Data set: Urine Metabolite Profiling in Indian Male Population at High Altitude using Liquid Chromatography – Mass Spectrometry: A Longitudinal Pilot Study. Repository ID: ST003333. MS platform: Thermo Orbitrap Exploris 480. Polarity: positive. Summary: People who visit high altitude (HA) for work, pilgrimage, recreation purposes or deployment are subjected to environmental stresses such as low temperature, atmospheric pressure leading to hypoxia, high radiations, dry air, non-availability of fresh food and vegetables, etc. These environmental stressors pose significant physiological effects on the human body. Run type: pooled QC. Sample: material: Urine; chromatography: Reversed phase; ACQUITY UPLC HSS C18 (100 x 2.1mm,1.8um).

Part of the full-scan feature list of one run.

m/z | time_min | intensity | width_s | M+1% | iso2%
431.192 | 6.01 | 1.1e7 | 5 | 20 | -
355.114 | 6.01 | 7.0e6 | 5 | - | -
338.087 | 6.01 | 6.5e6 | 5 | - | -
155.107 | 6.01 | 6.1e6 | 6 | - | -
208.097 | 6.01 | 6.1e6 | 5 | - | -
118.065 | 6.01 | 6.0e6 | 5 | - | -
279.134 | 6.01 | 5.8e6 | 6 | - | -
360.069 | 6.01 | 5.3e6 | 5 | - | -
418.171 | 6.01 | 4.7e6 | 6 | - | -
223.094 | 6.01 | 3.9e6 | 6 | - | -
144.044 | 6.01 | 3.4e6 | 4 | - | -
503.213 | 6.03 | 1.4e7 | 5 | 29 | -
520.239 | 6.03 | 1.3e7 | 5 | 28 | -
388.179 | 6.03 | 1.2e7 | 5 | 28 | -
394.171 | 6.03 | 8.6e6 | 7 | 24 | -
327.181 | 6.03 | 7.6e6 | 4 | - | -
314.197 | 6.03 | 7.2e6 | 9 | 17 | -
162.058 | 6.03 | 5.6e6 | 5 | - | -
304.212 | 6.03 | 4.5e6 | 6 | - | -
448.182 | 6.03 | 3.7e6 | 5 | - | -
277.111 | 6.03 | 3.5e6 | 9 | - | -
489.234 | 6.03 | 3.5e6 | 5 | - | -
291.159 | 6.03 | 3.4e6 | 4 | - | -
256.118 | 6.03 | 3.1e6 | 9 | - | -
422.239 | 6.03 | 2.9e6 | 8 | - | -
147.044 | 6.03 | 2.8e6 | 6 | - | -
746.287 | 6.03 | 2.7e6 | 4 | - | -
536.217 | 6.03 | 2.7e6 | 10 | - | -
739.625 | 6.03 | 2.6e6 | 4 | - | -
292.158 | 6.03 | 2.5e6 | 4 | - | -
739.875 | 6.03 | 2.5e6 | 4 | - | -
426.195 | 6.03 | 2.4e6 | 4 | - | -
334.169 | 6.03 | 2.4e6 | 4 | - | -
362.200 | 6.03 | 2.4e6 | 4 | - | -
186.113 | 6.05 | 1.6e7 | 5 | - | -
300.090 | 6.05 | 9.0e6 | 5 | 17 | -
504.266 | 6.05 | 8.8e6 | 5 | - | -
254.103 | 6.05 | 8.5e6 | 6 | 15 | -
204.069 | 6.05 | 7.0e6 | 5 | - | -
574.159 | 6.05 | 5.7e6 | 6 | - | -
478.229 | 6.05 | 5.1e6 | 10 | 28 | -
403.197 | 6.05 | 4.7e6 | 21 | - | -
278.103 | 6.05 | 4.3e6 | 5 | - | -
432.151 | 6.05 | 2.9e6 | 10 | - | -
310.165 | 6.05 | 2.7e6 | 5 | - | -
329.171 | 6.06 | 2.1e7 | 5 | - | -
279.171 | 6.06 | 6.3e6 | 4 | - | -
196.061 | 6.06 | 5.9e6 | 6 | - | -
107.049 | 6.06 | 5.6e6 | 4 | - | -
308.186 | 6.06 | 4.9e6 | 4 | - | -
393.239 | 6.06 | 3.5e6 | 6 | - | -
121.029 | 6.06 | 3.0e6 | 6 | - | -
161.060 | 6.06 | 2.5e6 | 5 | - | -
216.160 | 6.08 | 1.5e7 | 5 | - | -
380.182 | 6.08 | 1.3e7 | 6 | 22 | -
390.140 | 6.08 | 1.1e7 | 11 | 18 | -
352.161 | 6.08 | 9.4e6 | 8 | 15 | -
264.160 | 6.08 | 7.5e6 | 5 | - | -
197.081 | 6.08 | 7.4e6 | 10 | - | -
297.091 | 6.08 | 6.5e6 | 5 | - | -
461.109 | 6.08 | 4.7e6 | 5 | - | -
339.192 | 6.08 | 4.1e6 | 4 | - | -
159.102 | 6.08 | 2.7e6 | 7 | - | -
394.125 | 6.08 | 2.6e6 | 6 | - | -
380.156 | 6.09 | 1.1e7 | 6 | 26 | -
147.081 | 6.09 | 6.1e6 | 6 | - | -
222.113 | 6.09 | 5.8e6 | 5 | - | -
179.070 | 6.09 | 5.7e6 | 9 | - | -
368.153 | 6.09 | 4.4e6 | 5 | - | -
451.164 | 6.09 | 4.4e6 | 5 | - | -
231.123 | 6.09 | 4.3e6 | 5 | - | -
393.141 | 6.09 | 3.9e6 | 4 | - | -
139.112 | 6.09 | 2.5e6 | 7 | - | -
213.112 | 6.09 | 2.4e6 | 10 | - | -
280.166 | 6.11 | 2.0e7 | 5 | 14 | -
350.088 | 6.11 | 8.1e6 | 5 | - | -
157.122 | 6.11 | 4.6e6 | 5 | - | -
507.238 | 6.11 | 4.5e6 | 4 | 28 | -
221.081 | 6.11 | 4.0e6 | 6 | - | -
373.150 | 6.11 | 3.9e6 | 6 | - | -
270.170 | 6.11 | 3.8e6 | 6 | - | -
193.086 | 6.11 | 3.5e6 | 7 | - | -
336.158 | 6.11 | 3.3e6 | 5 | - | -
239.092 | 6.11 | 2.8e6 | 6 | - | -
351.165 | 6.11 | 2.4e6 | 7 | - | -
534.313 | 6.13 | 1.7e7 | 4 | 25 | -
334.093 | 6.13 | 1.3e7 | 7 | 18 | -
427.197 | 6.13 | 7.2e6 | 6 | - | -
233.154 | 6.13 | 6.9e6 | 9 | - | -
277.119 | 6.13 | 6.0e6 | 5 | - | -
179.082 | 6.13 | 4.2e6 | 4 | - | -
394.154 | 6.13 | 3.8e6 | 4 | - | -
204.123 | 6.13 | 3.2e6 | 6 | - | -
360.213 | 6.13 | 3.0e6 | 5 | - | -
209.154 | 6.13 | 2.4e6 | 12 | - | -
232.191 | 6.14 | 1.6e7 | 4 | - | -
245.150 | 6.14 | 1.4e7 | 5 | 13 | -
464.250 | 6.14 | 1.2e7 | 6 | 23 | -
366.176 | 6.14 | 5.9e6 | 7 | - | -
395.157 | 6.14 | 3.9e6 | 5 | - | -
